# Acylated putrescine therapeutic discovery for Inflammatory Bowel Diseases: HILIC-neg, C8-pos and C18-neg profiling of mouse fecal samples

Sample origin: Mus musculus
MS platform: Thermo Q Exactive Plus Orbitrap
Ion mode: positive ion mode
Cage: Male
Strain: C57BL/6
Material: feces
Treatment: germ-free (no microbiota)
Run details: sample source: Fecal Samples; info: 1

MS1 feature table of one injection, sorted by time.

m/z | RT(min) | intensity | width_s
658.975 | 5.40 | 3.5e5 | 6
263.237 | 5.40 | 3.1e5 | 7
353.237 | 5.40 | 2.7e5 | 3
386.363 | 5.40 | 1.9e5 | 7
943.715 | 5.40 | 6.8e5 | 2
917.622 | 5.40 | 5.4e5 | 2
942.718 | 5.40 | 2.2e5 | 2
641.492 | 5.40 | 2.0e5 | 2
683.387 | 5.40 | 2.0e5 | 3
378.232 | 5.41 | 4.5e5 | 5
388.185 | 5.41 | 2.4e5 | 6
805.576 | 5.41 | 1.9e5 | 3
320.198 | 5.41 | 5.0e5 | 5
337.167 | 5.41 | 3.8e5 | 4
404.172 | 5.41 | 1.9e5 | 5
879.675 | 5.41 | 1.8e5 | 2
923.639 | 5.41 | 5.7e5 | 4
433.387 | 5.41 | 1.9e5 | 2
440.385 | 5.41 | 1.8e5 | 3
365.200 | 5.42 | 3.2e5 | 5
393.199 | 5.42 | 3.0e5 | 8
639.389 | 5.42 | 2.0e5 | 3
380.219 | 5.42 | 1.8e5 | 6
450.298 | 5.42 | 4.6e5 | 3
432.384 | 5.42 | 3.9e5 | 4
689.404 | 5.42 | 2.8e5 | 6
387.182 | 5.43 | 7.9e5 | 7
247.133 | 5.43 | 2.6e5 | 6
628.437 | 5.43 | 2.5e5 | 5
783.564 | 5.43 | 2.0e5 | 1
552.375 | 5.43 | 1.9e5 | 7
430.889 | 5.43 | 1.8e5 | 8
356.316 | 5.44 | 2.1e5 | 4
401.197 | 5.44 | 3.4e5 | 7
421.306 | 5.44 | 3.0e5 | 6
365.259 | 5.44 | 3.0e5 | 6
597.521 | 5.44 | 2.5e5 | 4
361.272 | 5.45 | 1.9e5 | 3
562.327 | 5.45 | 2.1e5 | 3
394.295 | 5.45 | 4.3e5 | 6
438.298 | 5.46 | 9.2e5 | 3
455.169 | 5.46 | 2.7e5 | 5
504.306 | 5.46 | 1.1e6 | 4
567.352 | 5.46 | 4.5e5 | 9
308.295 | 5.46 | 4.4e5 | 5
421.271 | 5.46 | 2.3e5 | 4
526.289 | 5.47 | 3.4e5 | 4
385.235 | 5.48 | 9.8e5 | 6
395.256 | 5.48 | 6.8e5 | 13
394.331 | 5.48 | 4.4e5 | 6
273.258 | 5.48 | 3.5e5 | 3
558.051 | 5.48 | 2.0e5 | 4
523.378 | 5.48 | 2.1e5 | 7
753.534 | 5.50 | 3.1e5 | 6
538.053 | 5.50 | 2.2e5 | 5
321.277 | 5.50 | 1.8e5 | 3
449.154 | 5.51 | 5.1e5 | 9
252.046 | 5.51 | 1.8e5 | 8
523.043 | 5.52 | 2.9e5 | 5
776.049 | 5.52 | 1.8e5 | 5
537.718 | 5.52 | 2.2e5 | 5
493.692 | 5.53 | 2.1e5 | 6
296.220 | 5.54 | 6.5e5 | 9
754.035 | 5.54 | 2.7e5 | 6
723.577 | 5.54 | 2.3e5 | 4
479.017 | 5.54 | 2.1e5 | 5
775.547 | 5.54 | 1.9e5 | 5
739.501 | 5.54 | 1.1e6 | 6
424.282 | 5.54 | 7.0e5 | 4
709.508 | 5.54 | 4.3e5 | 6
687.996 | 5.54 | 2.6e5 | 7
508.367 | 5.54 | 2.3e5 | 6
250.178 | 5.55 | 4.5e5 | 5
731.521 | 5.55 | 3.5e5 | 6
288.922 | 5.55 | 2.5e5 | 7
302.938 | 5.55 | 1.8e5 | 7
458.399 | 5.55 | 4.9e5 | 5
348.290 | 5.55 | 4.1e5 | 4
410.315 | 5.55 | 1.8e5 | 5
697.559 | 5.56 | 1.1e6 | 5
711.575 | 5.56 | 1.0e6 | 3
376.342 | 5.56 | 9.5e5 | 5
402.338 | 5.56 | 3.4e5 | 5
710.009 | 5.56 | 4.1e5 | 6
253.252 | 5.56 | 3.8e5 | 5
249.185 | 5.56 | 3.7e5 | 7
356.279 | 5.56 | 3.4e5 | 4
687.495 | 5.57 | 3.6e5 | 7
665.481 | 5.58 | 2.2e5 | 6
393.278 | 5.59 | 5.4e5 | 6
761.482 | 5.59 | 3.3e5 | 3
499.157 | 5.59 | 1.9e5 | 9
435.269 | 5.60 | 3.2e5 | 3
325.211 | 5.60 | 3.1e5 | 4
404.316 | 5.61 | 4.4e5 | 3
412.378 | 5.61 | 3.8e5 | 3
572.369 | 5.61 | 3.3e5 | 3
278.245 | 5.61 | 5.5e5 | 6
327.221 | 5.62 | 7.0e5 | 4
374.307 | 5.62 | 6.7e5 | 5
377.197 | 5.62 | 4.9e5 | 4
635.387 | 5.62 | 2.8e5 | 4
313.205 | 5.62 | 2.6e5 | 5
598.432 | 5.62 | 2.2e5 | 3
355.216 | 5.63 | 9.6e5 | 4
573.417 | 5.63 | 8.5e5 | 4
379.263 | 5.63 | 6.4e5 | 5
641.404 | 5.63 | 4.6e5 | 4
341.200 | 5.63 | 4.5e5 | 5
490.374 | 5.63 | 4.2e5 | 4
369.199 | 5.63 | 2.7e5 | 4
354.232 | 5.63 | 2.3e5 | 5
845.622 | 5.63 | 2.2e5 | 3
373.311 | 5.63 | 1.8e5 | 5
324.290 | 5.64 | 1.1e6 | 3
329.245 | 5.64 | 8.5e5 | 3
351.227 | 5.64 | 7.2e5 | 3
513.274 | 5.64 | 3.4e5 | 2
851.639 | 5.64 | 2.6e5 | 4
371.316 | 5.64 | 2.0e5 | 5
491.292 | 5.64 | 7.6e5 | 3
421.254 | 5.64 | 4.4e5 | 4
350.305 | 5.64 | 2.7e5 | 5
577.733 | 5.64 | 2.0e5 | 7
598.489 | 5.64 | 1.8e5 | 5
328.321 | 5.65 | 5.9e5 | 4
266.173 | 5.65 | 9.7e5 | 8
554.463 | 5.65 | 2.2e5 | 4
445.185 | 5.65 | 1.9e5 | 8
368.316 | 5.65 | 1.8e5 | 21
431.169 | 5.65 | 3.1e5 | 8
492.324 | 5.65 | 3.0e5 | 4
577.398 | 5.65 | 2.3e5 | 5
475.298 | 5.65 | 2.3e5 | 4
370.332 | 5.65 | 2.0e5 | 5
377.268 | 5.67 | 8.9e5 | 7
334.332 | 5.67 | 4.8e5 | 5
315.289 | 5.67 | 4.7e5 | 4
243.195 | 5.67 | 3.4e5 | 6
510.437 | 5.67 | 2.1e5 | 5
466.411 | 5.67 | 1.9e5 | 5
444.380 | 5.67 | 1.1e6 | 5
669.614 | 5.68 | 2.0e5 | 3
338.275 | 5.68 | 5.7e5 | 4
256.227 | 5.68 | 2.8e5 | 11
567.352 | 5.68 | 1.9e5 | 7
250.178 | 5.69 | 6.6e5 | 5
362.303 | 5.69 | 3.2e5 | 4
399.251 | 5.69 | 2.1e5 | 9
221.175 | 5.69 | 1.9e5 | 4
557.065 | 5.69 | 2.7e5 | 7
424.282 | 5.69 | 5.9e5 | 5
592.074 | 5.69 | 1.8e5 | 5
636.554 | 5.70 | 6.2e5 | 6
322.251 | 5.70 | 4.8e5 | 4
348.290 | 5.70 | 4.0e5 | 5
385.351 | 5.70 | 3.3e5 | 6
622.575 | 5.70 | 2.8e5 | 3
456.441 | 5.70 | 2.5e5 | 4
552.370 | 5.70 | 2.5e5 | 4
343.332 | 5.70 | 2.0e5 | 4
620.560 | 5.70 | 2.0e5 | 2
442.401 | 5.70 | 1.9e5 | 4
566.349 | 5.70 | 4.9e5 | 8
557.400 | 5.70 | 2.0e5 | 6
783.056 | 5.70 | 1.9e5 | 6
302.938 | 5.70 | 1.9e5 | 5
542.390 | 5.71 | 2.8e5 | 7
252.045 | 5.71 | 2.6e5 | 7
527.715 | 5.71 | 2.3e5 | 9
782.554 | 5.72 | 2.3e5 | 7
715.501 | 5.72 | 4.8e5 | 6
288.922 | 5.72 | 2.7e5 | 6
760.542 | 5.72 | 2.3e5 | 8
308.284 | 5.72 | 1.8e5 | 5
739.030 | 5.73 | 2.9e5 | 7
385.235 | 5.73 | 1.8e5 | 7
296.220 | 5.73 | 6.9e5 | 7
449.154 | 5.73 | 4.6e5 | 8
716.513 | 5.73 | 3.1e5 | 7
513.039 | 5.73 | 2.3e5 | 7
528.049 | 5.73 | 2.3e5 | 7
455.334 | 5.73 | 2.3e5 | 4
664.585 | 5.74 | 9.4e5 | 3
738.529 | 5.74 | 2.9e5 | 7
513.374 | 5.75 | 2.0e5 | 7
538.387 | 5.77 | 1.0e6 | 5
717.017 | 5.77 | 1.9e5 | 5
457.185 | 5.77 | 2.7e5 | 4
496.340 | 5.77 | 2.4e5 | 5
304.285 | 5.77 | 2.4e5 | 30
694.502 | 5.77 | 2.0e5 | 6
717.614 | 5.77 | 1.8e5 | 4
425.304 | 5.78 | 5.7e5 | 6
569.478 | 5.78 | 4.9e5 | 5
591.459 | 5.78 | 3.1e5 | 3
581.757 | 5.78 | 1.9e5 | 5
596.767 | 5.78 | 1.8e5 | 6
693.435 | 5.78 | 2.7e5 | 3
518.405 | 5.78 | 1.9e5 | 3
